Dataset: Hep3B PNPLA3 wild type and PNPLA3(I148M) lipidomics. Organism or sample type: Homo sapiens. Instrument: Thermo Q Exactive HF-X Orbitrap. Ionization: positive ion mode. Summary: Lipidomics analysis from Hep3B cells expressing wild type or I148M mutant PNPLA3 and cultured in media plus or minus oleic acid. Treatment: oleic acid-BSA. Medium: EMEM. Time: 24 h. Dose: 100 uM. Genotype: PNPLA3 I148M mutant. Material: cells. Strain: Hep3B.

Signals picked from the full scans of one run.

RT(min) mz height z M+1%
22.25 247.2418 8.9e5 - -
22.25 681.4830 8.7e5 - -
22.25 752.6905 8.6e5 - -
22.25 203.1794 8.3e5 - -
22.25 217.1950 7.6e5 - -
22.25 943.8881 6.5e5 - -
22.25 1627.5281 5.9e5 - -
22.25 1397.2306 5.9e5 1 73
22.27 1047.9828 4.9e6 1 71
22.27 1380.2464 3.7e6 1 109
22.27 723.6781 2.1e6 1 39
22.27 1358.2699 2.0e6 1 126
22.27 259.2419 1.5e6 - -
22.27 287.2732 1.5e6 - -
22.27 679.6355 1.2e6 1 40
22.27 1628.5309 1.0e6 - -
22.27 229.1950 8.6e5 - -
22.27 273.2575 8.5e5 - -
22.27 509.4744 8.4e5 - -
22.27 233.2262 8.0e5 - -
22.27 1028.9134 7.3e5 - -
22.27 420.3185 7.1e5 - -
22.27 201.1637 6.7e5 - -
22.27 537.5062 5.5e5 - -
22.29 1693.5755 3.1e6 1 111
22.29 1062.9411 2.7e6 1 74
22.29 722.6808 1.7e6 - -
22.29 619.6018 1.5e6 1 38
22.29 1005.8576 9.5e5 - -
22.29 631.5655 8.8e5 - -
22.29 760.6727 8.6e5 - -
22.29 725.6082 8.4e5 - -
22.30 892.8691 5.3e6 1 56
22.30 748.6962 4.1e6 1 45
22.30 1401.3109 2.1e6 1 104
22.30 1005.5585 1.6e6 - -
22.30 1024.4585 1.6e6 - -
22.30 214.3483 1.4e6 - -
22.30 848.7714 1.3e6 1 69
22.30 1699.5303 1.3e6 - -
22.30 1025.4751 1.0e6 - -
22.30 1054.9734 9.9e5 1 99
22.30 879.8183 7.8e5 - -
22.30 647.6406 5.4e5 - -
22.31 715.6600 6.2e6 1 54
22.31 1070.9679 5.5e6 1 78
22.31 1035.8722 5.3e6 1 57
22.31 603.5345 3.3e6 1 53
22.31 1036.9260 2.8e6 1 76
22.31 1056.9890 1.5e6 1 95
22.31 253.7306 9.4e5 - -
22.31 290.2688 8.0e5 - -
22.31 253.7383 6.5e5 - -
22.31 708.6088 6.4e5 - -
22.33 1985.8359 2.7e6 1 170
22.33 684.6119 2.3e6 - -
22.33 605.5492 1.1e6 - -
22.33 408.3680 8.7e5 - -
22.33 1667.5589 7.5e5 1 158
22.33 253.9816 7.0e5 - -
22.33 761.5876 5.6e5 - -
22.33 716.6307 5.5e5 - -
22.34 1044.9526 5.5e6 1 77
22.34 1959.8181 3.0e6 1 157
22.34 989.0474 2.8e6 1 71
22.34 668.6167 2.2e6 - -
22.34 666.6015 2.2e6 - -
22.34 866.8523 2.1e6 1 53
22.34 578.5223 1.2e6 - -
22.34 593.5870 8.9e5 - -
22.34 571.4608 7.4e5 - -
22.34 637.6237 7.4e5 - -
22.34 1012.8639 5.8e5 - -
22.34 790.5884 5.7e5 - -
22.36 1745.5991 7.2e5 1 146
22.36 993.8213 5.3e5 - -
22.37 779.6683 7.1e5 - -
22.39 1427.3299 3.1e6 1 101
22.39 1306.2378 2.3e6 1 96
22.39 1328.2195 2.3e6 1 97
22.39 383.3670 1.2e6 - -
22.39 1364.3010 1.1e6 - -
22.39 403.2326 6.4e5 - -
22.39 661.6132 6.1e5 - -
22.39 399.2503 6.0e5 - -
22.39 384.3703 5.4e5 - -
22.40 1975.8819 6.5e6 1 136
22.40 670.6497 4.2e6 1 54
22.40 800.7275 1.7e6 1 75
22.40 1981.8374 1.3e6 1 77
22.40 313.1433 1.1e6 - -
22.40 256.2634 7.9e5 - -
22.40 697.6593 6.4e5 - -
22.40 739.5715 6.4e5 - -
22.40 279.1589 6.0e5 - -
22.40 287.2730 5.9e5 - -
22.40 659.5134 5.6e5 - -
22.42 1641.5447 2.7e6 1 100
22.42 979.8993 1.6e6 - -
22.42 998.0781 1.5e6 - -
22.42 980.8883 1.2e6 - -
22.42 999.0950 1.2e6 - -
22.42 1615.5251 1.0e6 1 127
22.42 1363.2957 7.8e5 - -
22.42 228.1956 6.1e5 - -
22.42 981.8706 5.8e5 - -
22.43 1012.9258 7.8e6 1 65
22.43 1009.8558 5.8e6 1 70
22.43 603.5344 4.1e6 1 41
22.43 704.6303 1.6e6 - -
22.43 719.6493 1.2e6 1 44
22.43 352.2457 9.6e5 - -
22.43 214.3514 9.0e5 - -
22.43 1006.8609 8.6e5 - -
22.43 1646.4941 7.8e5 1 149
22.43 468.3896 7.2e5 - -
22.43 247.2268 7.0e5 - -
22.43 247.2343 6.5e5 - -
22.43 371.3154 5.9e5 - -
22.43 1047.9657 5.6e5 - -
22.43 247.4779 5.4e5 - -
22.43 1101.0516 5.2e5 - -
22.45 1092.9899 2.2e6 1 64
22.45 658.5102 1.3e6 - -
22.45 1031.9718 1.2e6 - -
22.45 747.6610 1.2e6 - -
22.45 688.5207 6.2e5 - -
22.46 1933.8060 3.4e6 1 159
22.46 954.2368 1.5e6 - -
22.46 955.2271 1.0e6 - -
22.46 944.9009 6.5e5 - -
22.46 714.6585 6.4e5 - -
22.46 240.7230 5.4e5 - -
22.48 1018.9360 6.1e6 1 67
22.48 577.5188 4.0e6 1 38
22.48 1907.7905 2.9e6 1 149
22.48 983.8332 2.6e6 - -
22.48 971.7088 1.4e6 1 75
22.48 452.3945 9.0e5 - -
22.48 985.8386 8.5e5 - -
22.48 350.3262 6.1e5 - -
22.49 663.6281 4.6e6 1 48
22.49 669.6255 9.1e5 - -
22.51 1881.7726 1.1e6 1 137
22.52 992.9207 3.5e6 1 47
22.52 551.5032 2.0e6 1 32
22.52 1856.7616 8.9e5 1 57
22.52 906.8853 8.7e5 1 44
22.52 1033.9135 6.1e5 - -
22.52 1078.9752 5.8e5 - -
22.54 957.8248 2.2e6 1 72
22.54 732.5492 6.6e5 - -
22.55 760.5838 1.2e6 - -
22.55 826.7432 1.2e6 1 45
22.55 1020.8959 5.4e5 - -
22.57 1052.9572 8.6e5 1 57
22.58 996.9314 6.0e5 1 76
22.60 760.6907 5.9e5 - -
22.64 1007.8989 2.3e6 1 85
22.64 1058.9679 1.0e6 1 73
22.64 1023.8719 7.4e5 1 69
22.64 1000.9027 7.0e5 - -
22.64 998.8951 5.2e5 1 85
22.66 703.6552 1.1e6 1 34
22.67 750.7122 2.0e6 - -
22.67 1483.3906 8.1e5 1 124
22.69 946.9163 3.9e6 1 75
22.69 981.8835 2.8e6 1 66
22.69 1099.0000 9.7e5 1 81
22.69 546.2851 8.2e5 - -
22.69 997.8557 7.6e5 - -
22.70 1047.9289 3.0e6 1 69
22.70 1069.9874 2.1e6 1 71
22.70 1032.9517 8.8e5 1 83
22.70 1063.9034 8.4e5 1 80
22.70 1263.1874 7.6e5 1 93
22.72 647.6333 1.5e6 1 50
22.73 920.9004 6.1e6 1 67
22.73 577.5188 7.7e5 - -
22.75 1092.9894 2.0e6 1 89
22.75 874.7857 1.6e6 - -
22.75 850.7849 1.4e6 - -
22.75 955.8666 7.5e5 1 83
22.75 822.7548 6.0e5 - -
22.76 1212.9894 1.0e6 1 99
22.78 729.6588 2.7e6 - -
22.78 1436.3094 2.2e6 1 112
22.78 621.6195 1.2e6 1 54
22.78 1076.0144 1.0e6 1 89
22.78 780.7226 7.2e5 1 60
22.78 1414.3347 7.1e5 1 99
22.78 760.6742 7.1e5 - -
22.78 257.2264 6.3e5 - -
22.78 243.2109 6.1e5 - -
22.78 1723.6191 5.5e5 1 122
22.80 1066.9740 2.6e6 1 73
22.80 894.8849 2.4e6 1 58
22.80 986.8842 6.2e5 - -
22.81 1457.3757 1.6e6 1 113
22.81 1484.3937 6.5e5 1 51
22.83 750.7126 1.9e6 1 72
22.83 776.7279 1.5e6 1 53
22.86 211.1329 7.6e5 - -
22.87 1072.9832 3.2e6 1 65
22.87 802.7431 7.5e5 1 68
22.87 1018.0608 5.2e5 - -
22.89 1037.8874 3.2e6 1 58
22.89 1040.9573 2.0e6 1 65
22.89 603.5346 1.2e6 1 36
22.89 1059.0013 1.1e6 1 77
22.89 1056.9894 1.1e6 1 85
22.89 1017.8608 5.6e5 - -
22.90 717.6742 1.7e6 1 57
22.90 1989.8668 5.7e5 1 139
22.90 214.3477 5.5e5 - -
22.92 1046.9678 3.6e6 1 73
22.93 1011.8698 3.2e6 1 66
22.93 577.5188 1.6e6 1 40
22.93 1028.9158 8.1e5 - -
22.93 1963.8524 6.4e5 1 141
22.95 1033.9900 6.2e5 - -
22.96 1379.3284 9.0e5 1 103
22.96 343.1727 5.5e5 - -
22.98 691.6602 1.6e6 1 46
22.98 725.6878 1.5e6 - -
22.98 986.8581 8.7e5 1 40
22.99 969.8826 5.0e6 1 68
22.99 1020.9523 2.0e6 1 62
22.99 551.5041 7.9e5 - -
22.99 934.9162 6.8e5 1 73
23.10 1030.9744 3.2e6 1 79
23.12 1071.0054 5.0e6 1 81
23.12 890.8897 5.4e5 1 49
23.15 1004.9585 5.4e6 1 69
23.16 974.9472 5.4e5 1 65
23.20 1331.2506 1.2e6 1 105
23.20 1241.0211 6.1e5 1 90
23.23 948.9309 9.5e5 1 68
23.23 778.7444 8.9e5 - -
23.24 978.9427 4.2e6 1 69
23.24 760.6901 6.6e5 - -
23.31 922.9151 6.8e5 1 64
23.32 1044.9895 8.1e6 1 76
23.37 1492.3704 2.6e6 1 140
23.37 1104.0456 1.3e6 1 86
23.37 757.6840 1.1e6 1 72
23.37 1470.3958 9.4e5 1 140
23.37 808.7539 8.6e5 1 61
23.37 243.2109 6.7e5 - -
23.37 257.2264 6.5e5 - -
23.37 259.2419 5.3e5 - -
23.38 779.7398 1.4e6 1 63
23.40 338.3415 1.2e6 - -
23.40 1514.4382 1.1e6 1 90
23.41 1281.0525 1.8e6 1 88
23.41 1513.4385 7.1e5 - -
23.41 438.2274 5.6e5 - -
23.43 778.7444 8.5e5 - -
23.44 1023.9294 9.4e5 1 65
23.54 997.9137 1.2e6 1 63
23.61 369.3516 2.6e6 1 28
23.63 1099.0363 1.4e6 1 81
23.67 1032.9888 5.1e5 1 78
23.74 1399.3135 6.7e5 1 106
23.75 760.6901 6.2e5 - -
23.82 1073.0207 1.7e6 1 81
23.82 567.4770 5.4e5 - -
23.83 1006.9728 5.4e5 1 58
23.89 1047.0050 1.4e6 1 74
23.89 663.6396 8.1e5 - -
24.01 874.7857 1.3e6 - -
24.01 848.7703 1.3e6 - -
24.01 931.8517 6.4e5 - -
24.03 1543.4850 6.1e6 1 114
24.03 780.7591 3.9e6 1 56
24.03 1548.4349 6.1e5 1 124
24.15 1020.9890 1.4e6 1 63
24.18 849.7729 7.8e5 - -
24.36 369.3514 5.5e6 1 33
24.36 1491.4530 2.1e6 1 105
24.36 754.7432 8.3e5 1 58
24.42 1101.0514 7.2e5 1 62
24.54 1075.0358 6.0e5 1 80
24.55 271.1515 1.7e6 - -
24.63 986.8825 5.5e5 - -
24.79 369.3513 7.7e5 1 30
24.93 234.0972 1.2e6 - -
24.97 504.0407 9.1e5 1 18
24.99 1027.9117 1.1e6 - -
25.02 213.0869 1.7e6 - -
25.02 707.6054 1.2e6 - -
25.03 226.9515 5.0e6 1 4
25.03 294.9389 1.3e6 - -
25.03 362.9262 1.1e6 - -
25.03 217.1046 1.1e6 - -
25.03 430.9138 1.1e6 - -
25.03 498.9013 5.8e5 - -
25.03 215.1253 5.4e5 - -
25.05 288.9220 1.3e6 1 9
25.05 272.9443 8.4e5 - -
25.05 242.9254 8.0e5 - -
25.05 356.9092 6.5e5 - -
25.05 340.9318 5.3e5 - -
25.06 249.1547 8.4e5 1 16
25.06 220.9347 7.9e5 - -
25.06 265.1323 5.9e5 - -
25.08 230.1238 1.7e6 1 12
25.08 211.0927 5.2e5 1 12
25.09 902.8172 3.7e6 1 64
25.09 876.8013 2.5e6 1 60
25.09 874.7859 9.6e5 1 64
25.09 848.7701 8.3e5 1 66
25.09 907.7724 7.2e5 1 71
25.09 930.8481 6.7e5 - -
25.09 850.7846 6.5e5 1 62
25.14 205.0748 6.2e5 - -
25.16 246.1013 2.7e6 1 9
25.18 285.2171 5.5e5 1 18
25.20 227.0703 4.1e6 1 9
25.20 316.0016 6.7e5 1 9
25.30 208.0394 1.9e6 1 8
25.36 760.5848 5.0e6 1 44
25.36 732.5537 2.9e6 1 43
25.36 786.6006 2.8e6 1 51
25.36 758.5695 2.0e6 1 47
25.36 701.6190 1.6e6 - -
25.36 774.5640 8.8e5 - -
25.36 776.5788 8.4e5 - -
25.36 800.5795 5.6e5 - -
